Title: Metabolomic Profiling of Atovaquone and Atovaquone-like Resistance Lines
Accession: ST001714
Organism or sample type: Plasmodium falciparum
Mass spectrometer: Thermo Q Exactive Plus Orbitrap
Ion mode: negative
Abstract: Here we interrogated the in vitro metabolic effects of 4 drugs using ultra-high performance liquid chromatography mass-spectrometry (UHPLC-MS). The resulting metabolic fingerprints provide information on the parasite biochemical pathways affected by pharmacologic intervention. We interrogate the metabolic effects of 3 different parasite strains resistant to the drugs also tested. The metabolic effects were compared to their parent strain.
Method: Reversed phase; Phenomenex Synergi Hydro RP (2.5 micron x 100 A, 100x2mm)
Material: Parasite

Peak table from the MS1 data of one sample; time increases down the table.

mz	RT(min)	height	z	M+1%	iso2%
389.245	19.50	6.1e4	-	-	-
263.165	19.50	5.1e4	-	-	-
437.266	19.50	4.5e4	-	-	-
294.207	19.51	2.0e5	1	19	-
392.208	19.51	7.7e4	-	-	-
415.282	19.51	5.4e4	-	-	-
563.407	19.51	5.2e4	-	-	-
374.255	19.51	5.0e4	-	-	-
384.239	19.52	1.9e5	1	26	-
251.153	19.52	1.2e5	-	-	-
425.266	19.52	9.3e4	-	-	-
393.968	19.52	6.5e4	-	-	-
361.227	19.52	5.6e4	-	-	-
521.360	19.52	5.4e4	-	-	-
525.427	19.52	5.2e4	-	-	-
294.219	19.52	5.1e4	-	-	-
788.944	19.52	4.9e4	-	-	-
359.255	19.53	3.0e5	1	20	12
278.176	19.53	2.7e5	1	20	-
330.184	19.53	2.2e5	1	22	39
285.126	19.53	1.7e5	-	-	-
457.365	19.53	1.7e5	1	26	-
386.255	19.53	1.4e5	1	23	-
290.176	19.53	1.1e5	-	-	-
306.184	19.53	1.1e5	-	-	-
362.282	19.53	1.0e5	-	-	-
435.270	19.53	6.6e4	-	-	-
283.203	19.53	6.3e4	-	-	-
429.333	19.53	6.1e4	-	-	-
265.145	19.53	5.5e4	-	-	-
443.385	19.53	5.0e4	-	-	-
364.250	19.54	7.5e4	-	-	-
565.422	19.54	5.5e4	-	-	-
526.495	19.55	8.5e4	-	-	-
395.244	19.57	1.1e5	-	-	-
621.522	19.57	1.1e5	1	30	-
595.506	19.57	6.7e4	-	-	-
373.226	19.57	4.8e4	-	-	-
387.328	19.58	2.8e5	-	-	-
609.522	19.58	2.3e5	1	40	-
597.522	19.58	9.4e4	1	39	-
385.344	19.58	8.6e4	-	-	-
445.320	19.58	6.2e4	-	-	-
611.538	19.58	6.0e4	-	-	-
362.245	19.58	5.6e4	-	-	-
304.169	19.58	5.5e4	-	-	-
431.335	19.59	2.5e5	1	12	44
515.368	19.59	2.5e5	1	26	-
471.361	19.59	1.4e5	1	35	-
692.559	19.59	1.3e5	1	44	-
422.295	19.59	1.2e5	-	-	-
653.621	19.59	1.1e5	1	49	-
491.347	19.59	1.1e5	1	24	-
640.527	19.59	8.8e4	-	-	-
424.355	19.59	8.3e4	-	-	-
627.532	19.59	7.2e4	-	-	-
675.602	19.59	5.6e4	-	-	-
386.328	19.59	5.4e4	-	-	-
288.218	19.59	5.1e4	-	-	-
394.271	19.59	4.5e4	-	-	-
710.569	19.59	4.4e4	-	-	-
373.271	19.60	2.3e5	1	21	-
328.249	19.60	1.6e5	-	-	-
514.371	19.60	1.1e5	-	-	-
462.341	19.60	8.9e4	-	-	-
329.208	19.60	8.2e4	-	-	-
640.564	19.60	7.8e4	-	-	-
543.363	19.60	6.6e4	-	-	-
473.396	19.60	6.5e4	-	-	-
419.330	19.60	5.9e4	-	-	-
723.601	19.60	5.2e4	-	-	-
463.337	19.61	1.9e5	1	25	-
403.273	19.61	1.1e5	-	-	-
378.229	19.61	5.8e4	-	-	-
314.234	19.62	2.4e5	1	17	-
313.250	19.62	2.2e5	1	19	-
439.354	19.62	2.0e5	1	29	-
263.213	19.62	1.9e5	1	20	-
351.224	19.62	1.1e5	-	-	-
426.323	19.62	1.0e5	-	-	-
290.189	19.62	8.2e4	-	-	-
410.255	19.62	7.9e4	-	-	-
268.228	19.62	4.8e4	-	-	-
265.181	19.62	4.7e4	-	-	-
338.270	19.62	4.6e4	-	-	-
334.902	19.65	1.9e5	-	-	-
314.939	19.65	1.8e5	-	-	-
316.936	19.65	1.7e5	-	-	-
412.271	19.65	1.5e5	1	21	-
332.905	19.65	1.5e5	-	-	-
336.899	19.65	9.0e4	-	-	-
350.897	19.65	8.7e4	-	-	-
348.900	19.65	6.9e4	-	-	-
324.255	19.65	6.1e4	-	-	-
486.304	19.65	5.8e4	-	-	-
311.187	19.65	5.5e4	-	-	-
318.933	19.65	5.5e4	-	-	-
319.197	19.65	5.4e4	-	-	-
279.233	19.65	4.6e4	-	-	-
608.537	19.65	4.5e4	-	-	-
401.258	19.66	2.4e5	1	27	30
421.271	19.66	2.0e5	1	25	-
317.200	19.66	1.6e5	-	-	-
365.281	19.66	1.5e5	1	23	-
487.300	19.66	1.1e5	-	-	-
465.333	19.66	9.7e4	-	-	-
342.265	19.66	7.9e4	-	-	-
255.160	19.66	6.6e4	-	-	-
426.306	19.66	5.0e4	-	-	-
321.255	19.67	5.1e4	-	-	-
279.244	19.68	1.3e5	-	-	-
579.472	19.68	5.1e4	-	-	-
592.433	19.68	4.6e4	-	-	-
512.407	19.69	2.7e5	1	28	-
596.465	19.69	1.7e5	1	37	-
544.433	19.69	1.0e5	-	-	-
332.187	19.69	9.7e4	-	-	-
540.402	19.69	9.2e4	-	-	-
485.396	19.69	8.7e4	-	-	-
480.381	19.69	7.6e4	-	-	-
388.226	19.69	6.8e4	-	-	-
302.234	19.69	4.4e4	-	-	-
529.386	19.70	1.8e5	1	28	-
514.422	19.70	1.2e5	1	33	-
557.490	19.70	1.0e5	1	38	-
288.135	19.70	9.2e4	-	-	-
636.496	19.70	5.5e4	-	-	-
489.391	19.70	5.4e4	-	-	-
556.433	19.70	5.3e4	-	-	-
403.281	19.70	5.2e4	-	-	-
624.460	19.70	5.0e4	-	-	-
510.427	19.70	4.7e4	-	-	-
447.336	19.70	4.4e4	-	-	-
326.164	19.71	3.0e5	1	12	12
586.480	19.71	2.5e5	1	35	-
459.344	19.71	1.6e5	1	24	-
334.208	19.71	1.5e5	-	-	-
471.380	19.71	1.4e5	1	27	-
539.406	19.71	1.2e5	-	-	-
501.391	19.71	1.2e5	1	32	-
525.391	19.71	1.1e5	-	-	-
497.396	19.71	1.0e5	-	-	-
628.564	19.71	9.3e4	1	43	-
298.163	19.71	8.7e4	-	-	-
349.220	19.71	8.6e4	-	-	-
598.444	19.71	8.0e4	1	40	-
545.381	19.71	7.9e4	-	-	-
736.508	19.71	7.1e4	-	-	-
509.396	19.71	6.8e4	-	-	-
451.282	19.71	6.5e4	-	-	-
446.348	19.71	4.7e4	-	-	-
368.244	19.72	2.7e5	1	19	-
424.307	19.72	2.6e5	1	23	-
389.302	19.72	2.6e5	1	19	-
256.228	19.72	2.3e5	1	19	-
584.465	19.72	1.8e5	1	32	-
562.451	19.72	1.8e5	1	36	-
350.216	19.72	1.7e5	-	-	-
308.187	19.72	1.5e5	-	-	-
370.216	19.72	1.5e5	1	26	34
531.401	19.72	1.2e5	1	28	-
583.433	19.72	1.2e5	-	-	-
642.543	19.72	9.8e4	-	-	-
263.165	19.72	9.6e4	-	-	-
600.459	19.72	9.3e4	-	-	-
568.433	19.72	8.8e4	-	-	-
540.438	19.72	8.0e4	-	-	-
528.401	19.72	7.2e4	-	-	-
580.433	19.72	6.4e4	-	-	-
426.370	19.72	6.3e4	-	-	-
278.212	19.72	5.8e4	-	-	-
566.454	19.72	5.3e4	-	-	-
346.203	19.72	5.3e4	-	-	-
596.428	19.72	5.2e4	-	-	-
569.417	19.72	5.1e4	-	-	-
553.422	19.72	5.1e4	-	-	-
570.485	19.72	5.1e4	-	-	-
527.406	19.72	4.6e4	-	-	-
393.261	19.72	4.5e4	-	-	-
338.234	19.73	1.9e5	1	22	-
309.255	19.73	1.8e5	1	21	-
582.449	19.73	1.7e5	1	35	-
529.422	19.73	1.5e5	-	-	-
337.250	19.73	1.3e5	-	-	-
345.240	19.73	9.9e4	-	-	-
285.218	19.73	9.7e4	-	-	-
530.417	19.73	7.6e4	-	-	-
581.417	19.73	7.0e4	-	-	-
479.313	19.73	7.0e4	-	-	-
526.422	19.73	6.4e4	-	-	-
457.329	19.73	6.0e4	-	-	-
516.402	19.73	5.9e4	-	-	-
293.187	19.73	5.6e4	-	-	-
572.464	19.73	4.9e4	-	-	-
345.232	19.73	4.8e4	-	-	-
495.380	19.73	4.6e4	-	-	-
523.411	19.73	4.4e4	-	-	-
567.438	19.74	1.7e5	1	29	-
369.312	19.74	1.1e5	-	-	-
387.287	19.74	7.1e4	-	-	-
411.359	19.74	5.7e4	-	-	-
599.428	19.74	4.8e4	-	-	-
530.346	19.75	5.1e4	-	-	-
340.249	19.76	8.9e4	-	-	-
365.317	19.76	7.6e4	-	-	-
370.279	19.76	6.3e4	-	-	-
552.438	19.76	4.7e4	-	-	-
598.480	19.76	4.5e4	-	-	-
535.373	19.76	4.5e4	-	-	-
360.239	19.77	3.1e5	1	20	-
555.438	19.77	2.3e5	1	26	-
499.375	19.77	2.3e5	1	27	-
397.271	19.77	1.7e5	1	20	-
388.232	19.77	1.3e5	-	-	-
335.218	19.77	5.7e4	-	-	-
318.208	19.77	5.2e4	-	-	-
331.216	19.77	4.8e4	-	-	-
445.200	19.78	1.4e5	1	24	-
372.231	19.78	9.0e4	1	38	36
357.195	19.78	8.3e4	-	-	-
412.290	19.78	7.4e4	-	-	-
321.226	19.78	5.6e4	-	-	-
352.250	19.79	2.5e5	1	19	-
336.255	19.79	8.5e4	-	-	-
359.184	19.79	7.8e4	-	-	-
393.271	19.79	7.6e4	-	-	-
387.236	19.79	6.2e4	-	-	-
392.245	19.79	5.6e4	-	-	-
392.277	19.79	5.5e4	-	-	-
584.537	19.79	4.8e4	-	-	-
302.197	19.80	8.0e4	-	-	-
439.281	19.80	7.8e4	-	-	-
480.417	19.80	7.4e4	-	-	-
320.223	19.81	2.6e5	-	-	-
601.527	19.82	6.9e4	1	44	-
255.171	19.82	5.9e4	-	-	-
388.307	19.82	4.7e4	-	-	-
391.274	19.83	2.5e5	-	-	-
283.239	19.83	2.2e5	1	20	-
257.166	19.83	2.2e5	1	17	-
405.253	19.83	1.2e5	-	-	-
330.208	19.83	6.6e4	-	-	-
355.260	19.84	2.4e5	1	20	-
370.344	19.84	2.4e5	1	24	-
427.318	19.84	2.2e5	1	26	-
359.211	19.84	1.6e5	1	22	33
437.302	19.84	1.5e5	1	26	-
406.321	19.84	1.4e5	-	-	-
403.273	19.84	1.2e5	-	-	-
250.181	19.84	9.6e4	-	-	-
319.216	19.84	9.4e4	-	-	-
416.350	19.84	8.6e4	-	-	-
390.261	19.84	5.0e4	-	-	-
403.354	19.86	5.9e4	-	-	-
401.339	19.87	2.9e5	1	22	-
332.244	19.87	1.8e5	-	-	-
441.297	19.87	1.6e5	1	24	-
403.260	19.87	5.1e4	-	-	-
357.240	19.88	2.2e5	1	19	-
484.376	19.88	2.1e5	1	24	-
460.332	19.88	1.1e5	-	-	-
525.427	19.88	1.1e5	1	29	-
494.396	19.88	1.0e5	1	37	-
474.370	19.88	8.1e4	-	-	-
546.428	19.88	7.9e4	-	-	-
271.191	19.88	7.8e4	-	-	-
424.355	19.88	6.9e4	-	-	-
363.266	19.88	6.7e4	-	-	-
326.209	19.88	5.9e4	-	-	-
380.328	19.88	5.1e4	-	-	-
490.365	19.89	1.9e5	1	40	-
320.307	19.89	7.1e4	-	-	-
417.276	19.89	6.4e4	-	-	-
333.195	19.89	6.0e4	-	-	-
297.218	19.90	2.7e5	1	21	-
334.179	19.90	1.9e5	1	17	30
322.202	19.90	1.1e5	-	-	-
356.281	19.90	1.1e5	-	-	-
391.261	19.90	9.5e4	-	-	-
742.679	19.90	6.1e4	1	46	-
669.553	19.90	5.9e4	-	-	-
484.448	19.90	5.4e4	-	-	-
695.569	19.90	5.3e4	-	-	-
316.908	19.91	2.8e5	-	-	-
491.869	19.91	2.3e5	-	-	-
493.866	19.91	1.8e5	-	-	-
474.879	19.91	1.5e5	-	-	-
502.893	19.91	1.3e5	-	-	-
476.876	19.91	1.2e5	-	-	-
472.882	19.91	9.1e4	-	-	-
495.863	19.91	7.1e4	-	-	-
516.926	19.91	6.5e4	-	-	-
443.965	19.91	5.8e4	-	-	-
475.360	19.91	4.8e4	-	-	-
308.148	19.91	4.6e4	-	-	-
660.057	19.91	4.6e4	-	-	-
504.890	19.92	2.7e5	1	14	76
560.825	19.92	2.0e5	1	16	81
427.281	19.92	1.8e5	1	22	-
801.209	19.92	1.8e5	1	31	80
670.538	19.92	1.4e5	1	46	-
424.344	19.92	1.3e5	1	27	-
489.872	19.92	1.2e5	-	-	-
558.828	19.92	1.0e5	-	-	-
564.819	19.92	7.1e4	-	-	-
644.559	19.92	6.9e4	-	-	-
372.260	19.92	5.6e4	-	-	-
432.349	19.92	5.4e4	-	-	-
282.928	19.92	5.4e4	-	-	-
727.633	19.92	4.7e4	-	-	-
453.331	19.93	3.0e5	1	23	-
252.197	19.93	2.4e5	1	15	-
441.370	19.93	2.0e5	1	28	-
320.902	19.93	1.8e5	-	-	-
291.160	19.93	1.6e5	-	-	-
254.249	19.93	1.6e5	-	-	-
439.318	19.93	1.4e5	1	27	-
334.287	19.93	1.1e5	-	-	-
799.212	19.93	1.1e5	-	-	-
413.375	19.93	9.1e4	-	-	-
258.197	19.93	9.0e4	-	-	-
508.883	19.93	8.9e4	-	-	-
280.931	19.93	7.2e4	-	-	-
765.646	19.93	6.7e4	-	-	-
467.313	19.93	6.7e4	-	-	-
805.203	19.93	6.6e4	-	-	-
283.192	19.93	6.5e4	-	-	-
656.026	19.93	6.4e4	-	-	-
407.305	19.93	5.8e4	-	-	-
743.664	19.93	5.8e4	-	-	-
703.603	19.93	5.5e4	-	-	-
518.923	19.93	5.1e4	-	-	-
739.596	19.93	4.8e4	-	-	-
478.873	19.93	4.7e4	-	-	-
293.176	19.93	4.6e4	-	-	-
395.255	19.94	1.6e5	1	25	-
373.263	19.94	1.4e5	1	25	32
364.213	19.94	1.2e5	-	-	-
383.292	19.94	8.3e4	-	-	-
527.443	19.94	6.0e4	-	-	-
548.443	19.94	5.0e4	-	-	-
328.249	19.95	2.5e5	1	19	-
671.569	19.95	1.1e5	1	35	-
656.559	19.96	2.5e5	1	43	-
509.359	19.97	1.5e5	1	28	-
335.271	19.97	1.1e5	1	23	-
497.396	19.97	1.0e5	-	-	-
567.438	19.97	9.7e4	-	-	-
442.317	19.97	7.1e4	-	-	-
515.331	19.97	6.4e4	-	-	-
315.229	19.97	6.4e4	-	-	-
265.181	19.97	5.6e4	-	-	-
569.454	19.97	5.3e4	-	-	-
390.248	19.97	5.0e4	-	-	-
692.523	19.97	4.8e4	-	-	-
365.317	19.97	4.7e4	-	-	-
565.422	19.97	4.4e4	-	-	-
351.302	19.98	7.7e4	-	-	-
372.276	19.98	6.6e4	-	-	-
481.329	19.98	6.3e4	-	-	-
331.232	19.98	6.2e4	-	-	-
328.224	19.98	6.0e4	-	-	-
295.239	19.99	1.3e5	-	-	-
372.287	19.99	7.8e4	-	-	-
298.239	19.99	7.7e4	-	-	-
314.078	19.99	7.4e4	-	-	-
472.412	19.99	6.1e4	-	-	-
255.197	19.99	5.7e4	-	-	-
527.462	19.99	4.9e4	-	-	-
484.412	20.00	2.4e5	1	28	-
277.145	20.00	2.4e5	1	21	-
453.370	20.00	1.7e5	1	30	-
315.076	20.00	5.3e4	-	-	-
460.368	20.00	5.3e4	-	-	-
347.234	20.01	1.9e5	1	21	-
463.318	20.01	1.6e5	1	26	-
457.365	20.01	1.6e5	1	28	-
334.216	20.01	1.2e5	-	-	-
439.273	20.01	5.4e4	-	-	-
361.271	20.02	3.1e5	1	19	-
526.459	20.03	1.4e5	-	-	-
511.375	20.03	1.4e5	1	28	-
301.250	20.03	7.8e4	-	-	-
337.227	20.03	7.4e4	-	-	-
257.176	20.03	7.1e4	-	-	-
444.333	20.03	6.1e4	-	-	-
592.433	20.03	4.8e4	-	-	-
479.385	20.04	2.4e5	1	30	-
279.208	20.04	2.0e5	1	20	-
401.258	20.04	2.0e5	1	21	28
737.617	20.04	7.0e4	1	46	-
525.391	20.04	4.9e4	-	-	-
365.281	20.05	1.7e5	1	23	-
455.277	20.05	6.5e4	-	-	-
407.292	20.05	6.4e4	-	-	-
296.223	20.06	2.9e5	1	19	-
288.218	20.06	2.3e5	1	17	-
433.345	20.06	2.3e5	1	24	-
294.207	20.06	1.3e5	-	-	-
338.270	20.06	1.2e5	-	-	-
